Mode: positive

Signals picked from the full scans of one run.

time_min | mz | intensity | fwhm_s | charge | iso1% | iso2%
17.75 | 588.535 | 4.1e1 | 5 | - | - | -
17.76 | 592.578 | 4.7e1 | 3 | - | - | -
17.76 | 578.564 | 4.6e1 | 12 | - | - | -
17.76 | 605.580 | 4.3e1 | 4 | - | - | -
17.76 | 550.530 | 4.3e1 | 6 | - | - | -
17.76 | 537.518 | 4.1e1 | 4 | - | - | -
17.77 | 620.616 | 5.7e1 | 4 | - | - | -
17.77 | 552.545 | 3.9e1 | 10 | - | - | -
17.77 | 577.542 | 3.9e1 | 8 | - | - | -
17.78 | 634.632 | 4.8e1 | 5 | - | - | -
17.78 | 635.619 | 4.8e1 | 10 | - | - | -
17.79 | 144.983 | 4.0e2 | 15 | - | - | -
17.79 | 146.983 | 2.2e2 | 15 | - | - | -
17.79 | 103.958 | 1.4e2 | 16 | - | - | -
17.81 | 453.791 | 5.1e2 | 2 | - | - | -
17.81 | 145.958 | 3.6e2 | 2 | - | - | -
17.81 | 494.818 | 3.4e2 | 2 | - | - | -
17.81 | 142.993 | 2.4e2 | 2 | - | - | -
17.81 | 486.823 | 1.0e2 | 3 | - | - | -
17.82 | 139.989 | 3.4e2 | 3 | - | - | -
17.82 | 149.957 | 3.3e2 | 2 | - | - | -
17.82 | 102.510 | 7.8e1 | 2 | - | - | -
17.82 | 271.890 | 6.6e1 | 3 | - | - | -
17.82 | 103.509 | 5.7e1 | 2 | - | - | -
17.83 | 143.964 | 1.8e2 | 3 | - | - | -
17.83 | 241.888 | 4.8e2 | 2 | - | - | -
17.83 | 186.962 | 3.0e2 | 5 | - | - | -
17.83 | 243.888 | 1.3e2 | 4 | - | - | -
17.83 | 358.816 | 4.8e1 | 7 | - | - | -
17.84 | 128.954 | 1.8e2 | 19 | - | - | -
17.84 | 270.894 | 8.3e1 | 8 | - | - | -
17.84 | 246.867 | 4.1e1 | 5 | - | - | -
17.85 | 239.893 | 6.6e1 | 7 | - | - | -
17.87 | 241.886 | 4.4e2 | 5 | 1 | 26 | -
17.87 | 282.914 | 1.1e2 | 6 | - | - | -
17.88 | 213.892 | 9.4e1 | 5 | - | - | -
17.88 | 254.920 | 6.3e1 | 4 | - | - | -
17.88 | 313.825 | 5.0e1 | 4 | - | - | -
17.88 | 425.770 | 4.4e1 | 5 | - | - | -
17.89 | 131.935 | 8.4e1 | 5 | - | - | -
17.89 | 172.961 | 7.9e1 | 5 | - | - | -
17.89 | 174.961 | 5.5e1 | 2 | - | - | -
17.89 | 172.957 | 7.8e1 | 5 | - | - | -
17.89 | 131.931 | 6.3e1 | 4 | - | - | -
17.89 | 370.842 | 4.6e1 | 5 | - | - | -
17.90 | 199.985 | 5.0e1 | 3 | - | - | -
17.91 | 158.962 | 4.3e2 | 19 | - | - | -
17.91 | 145.935 | 4.4e1 | 6 | - | - | -
17.93 | 171.994 | 5.1e1 | 9 | - | - | -
17.93 | 110.521 | 4.3e1 | 8 | - | - | -
17.94 | 110.019 | 2.1e2 | 16 | - | - | -
17.94 | 303.891 | 9.6e1 | 8 | - | - | -
17.94 | 159.968 | 7.3e1 | 8 | - | - | -
17.95 | 111.981 | 1.1e2 | 10 | - | - | -
17.95 | 159.971 | 7.4e1 | 20 | - | - | -
17.95 | 114.970 | 5.7e1 | 11 | - | - | -
17.95 | 171.997 | 5.0e1 | 12 | - | - | -
17.96 | 130.969 | 2.4e2 | 21 | - | - | -
17.96 | 154.994 | 1.6e2 | 3 | - | - | -
17.97 | 182.985 | 2.0e2 | 5 | - | - | -
17.97 | 112.961 | 5.1e1 | 15 | - | - | -
17.97 | 156.971 | 4.7e1 | 9 | - | - | -
17.98 | 453.793 | 7.0e1 | 10 | - | - | -
17.99 | 147.971 | 6.6e1 | 11 | - | - | -
18.00 | 275.890 | 5.0e1 | 9 | - | - | -
18.01 | 182.988 | 1.8e2 | 11 | - | - | -
18.02 | 154.993 | 1.7e2 | 8 | - | - | -
18.02 | 408.795 | 8.1e1 | 16 | - | - | -
18.03 | 113.963 | 5.7e2 | 26 | - | - | -
18.03 | 363.800 | 7.0e1 | 8 | - | - | -
18.04 | 287.895 | 1.3e2 | 17 | 1 | 15 | -
18.04 | 139.970 | 7.2e1 | 17 | - | - | -
18.05 | 141.958 | 6.2e2 | 45 | 1 | 12 | -
18.05 | 363.794 | 6.9e1 | 15 | - | - | -
18.06 | 258.890 | 1.7e2 | 12 | - | - | -
18.06 | 139.967 | 7.4e1 | 10 | - | - | -
18.09 | 246.867 | 1.7e2 | 19 | - | - | -
18.10 | 186.958 | 8.2e1 | 8 | - | - | -
18.11 | 303.885 | 3.9e1 | 4 | - | - | -
18.12 | 287.892 | 1.1e2 | 4 | - | - | -
18.12 | 111.973 | 7.2e1 | 6 | - | - | -
18.13 | 143.963 | 4.5e1 | 27 | - | - | -
18.17 | 114.969 | 5.8e1 | 9 | - | - | -
18.19 | 246.865 | 1.5e2 | 4 | - | - | -
18.20 | 111.973 | 5.2e1 | 5 | - | - | -
18.21 | 139.967 | 6.7e1 | 18 | - | - | -
18.22 | 186.962 | 6.8e1 | 3 | - | - | -
18.28 | 186.958 | 5.6e1 | 3 | - | - | -
18.28 | 142.966 | 5.2e1 | 11 | - | - | -
18.31 | 287.894 | 4.2e1 | 6 | - | - | -
18.32 | 130.971 | 7.5e1 | 4 | - | - | -
18.34 | 186.961 | 6.4e1 | 7 | - | - | -
18.39 | 258.892 | 5.8e1 | 12 | - | - | -
18.48 | 142.964 | 4.0e1 | 9 | - | - | -
18.66 | 143.962 | 4.0e1 | 27 | - | - | -
18.74 | 118.945 | 5.0e1 | 49 | - | - | -
18.85 | 158.965 | 9.0e1 | 27 | - | - | -
18.95 | 128.954 | 4.2e1 | 9 | - | - | -
19.16 | 128.954 | 4.1e1 | 13 | - | - | -
19.24 | 158.963 | 5.7e1 | 5 | - | - | -
